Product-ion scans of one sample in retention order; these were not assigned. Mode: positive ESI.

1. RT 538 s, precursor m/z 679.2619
337.109:48 338.110:11 365.141:100 366.143:23 367.151:4

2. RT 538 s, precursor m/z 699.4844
117.092:3 175.132:2 186.126:2 233.177:1 337.107:2 349.184:1 371.245:1 389.256:2 447.297:2 459.328:1 621.436:1 697.497:3 699.485:100

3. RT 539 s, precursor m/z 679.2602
117.092:5 337.109:43 338.112:9 365.141:100 366.145:25 367.145:4

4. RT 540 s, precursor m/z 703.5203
99.083:3 115.076:3 175.134:4 291.224:3 365.140:28 366.146:4 699.481:8 699.986:100 700.487:65 700.987:24 701.524:25 703.519:8

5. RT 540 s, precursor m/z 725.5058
117.093:4 186.127:4 409.275:4 722.510:4 723.508:11 725.505:100

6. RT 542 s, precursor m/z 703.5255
117.074:3 117.091:9 137.107:4 175.138:3 349.183:4 365.140:31 366.142:3 384.330:46 385.335:8 401.357:21 402.360:7 665.604:16 666.608:7 699.484:8 699.985:100 700.489:65 700.987:23 701.526:28

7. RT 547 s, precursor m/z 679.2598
337.108:40 338.112:9 365.139:100 366.143:19 381.387:12 645.637:11 646.647:3 677.447:3

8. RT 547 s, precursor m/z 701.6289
87.046:6 105.078:4 117.062:4 117.094:10 131.090:6 137.105:7 157.124:5 175.138:5 233.177:8 355.306:8 365.140:11 384.329:100 385.335:22 386.337:4 401.356:50 402.361:16 665.604:25 666.613:18 667.614:4 698.482:50 698.979:42 699.482:79 699.982:51

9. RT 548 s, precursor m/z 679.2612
337.109:53 338.112:9 365.140:100 366.144:25 367.147:3 381.387:9 645.638:6

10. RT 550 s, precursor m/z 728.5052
117.092:2 389.261:2 447.295:2 621.430:2 724.986:1 725.504:28 725.838:44 726.169:37 726.508:11 726.843:7 728.505:100

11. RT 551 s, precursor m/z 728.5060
117.093:3 157.123:2 331.218:1 337.099:1 389.263:2 447.294:1 505.343:2 679.474:1 724.975:1 725.418:2 725.505:28 725.835:31 725.952:1 726.173:23 726.302:1 726.511:13 726.848:4 728.505:100

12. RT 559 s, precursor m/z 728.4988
337.106:6 365.138:3 423.372:3 445.285:4 563.387:4 621.423:4 725.504:78 725.842:100 726.069:3 726.174:85 726.507:40 726.849:12 728.504:59

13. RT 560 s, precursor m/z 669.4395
646.430:6 667.411:21 667.516:6 669.437:100

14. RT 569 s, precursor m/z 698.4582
337.101:6 401.352:7 675.440:4 676.469:5 698.459:100

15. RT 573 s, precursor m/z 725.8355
87.049:6 108.088:14 115.076:9 117.094:29 157.109:7 166.130:10 175.131:17 176.140:7 186.122:8 233.173:6 425.312:6 429.288:6 496.344:6 723.614:7 725.836:100

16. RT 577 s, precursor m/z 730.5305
87.048:3 108.088:8 115.079:6 117.092:18 137.109:13 157.104:3 157.123:10 166.126:5 175.133:15 186.125:5 195.152:4 215.157:3 224.173:4 233.177:9 291.226:3 389.254:4 447.300:5 505.342:6 563.375:4 621.421:8 675.472:3 704.444:3 704.477:8 704.972:9 727.478:100 727.983:66 728.478:36 728.986:15

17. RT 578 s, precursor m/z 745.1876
117.092:5 233.181:4 438.291:4 447.298:5 525.368:5 563.384:4 621.429:4 737.527:3 742.494:6 742.998:4 743.512:3 745.185:100

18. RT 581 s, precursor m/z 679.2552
337.109:54 338.109:11 339.112:3 365.139:100 366.143:23 367.147:4 677.414:5 677.493:3

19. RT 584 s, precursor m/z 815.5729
117.092:2 337.107:5 389.258:3 621.424:3 737.512:3 815.567:100

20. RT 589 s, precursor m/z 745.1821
157.124:3 174.068:2 175.129:2 337.105:3 447.296:2 467.311:6 505.333:3 525.355:5 533.330:2 679.469:4 745.183:100

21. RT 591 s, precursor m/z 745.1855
117.091:2 175.140:3 233.113:2 255.140:2 313.199:2 351.222:3 365.144:2 380.263:2 467.813:3 496.327:3 563.376:2 737.513:2 745.183:100

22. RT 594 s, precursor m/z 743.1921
117.090:58 155.080:54 233.179:53 371.241:54 380.250:53 389.249:65 409.268:62 438.295:55 447.299:54 467.314:74 496.330:100 496.829:89 497.337:55 505.337:74 679.475:50 737.502:46

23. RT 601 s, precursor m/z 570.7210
174.071:10 232.115:5 570.722:100

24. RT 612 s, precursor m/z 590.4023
232.117:5 249.067:3 590.404:100

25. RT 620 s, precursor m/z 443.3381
443.336:100

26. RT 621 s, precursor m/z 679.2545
337.106:49 338.108:11 365.138:100 366.143:22 367.144:4 677.410:13

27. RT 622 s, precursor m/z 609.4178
447.291:3 607.398:3 609.417:100

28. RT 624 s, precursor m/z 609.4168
117.096:3 262.134:2 389.259:3 438.285:2 447.305:2 505.328:2 609.416:100

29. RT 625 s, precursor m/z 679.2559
288.880:4 290.882:6 337.108:50 338.111:9 365.138:100 366.140:17 367.144:7 677.415:11

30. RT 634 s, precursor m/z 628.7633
203.090:4 626.052:4 628.762:100

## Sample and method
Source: Homo sapiens
Mass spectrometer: maXis
Preparation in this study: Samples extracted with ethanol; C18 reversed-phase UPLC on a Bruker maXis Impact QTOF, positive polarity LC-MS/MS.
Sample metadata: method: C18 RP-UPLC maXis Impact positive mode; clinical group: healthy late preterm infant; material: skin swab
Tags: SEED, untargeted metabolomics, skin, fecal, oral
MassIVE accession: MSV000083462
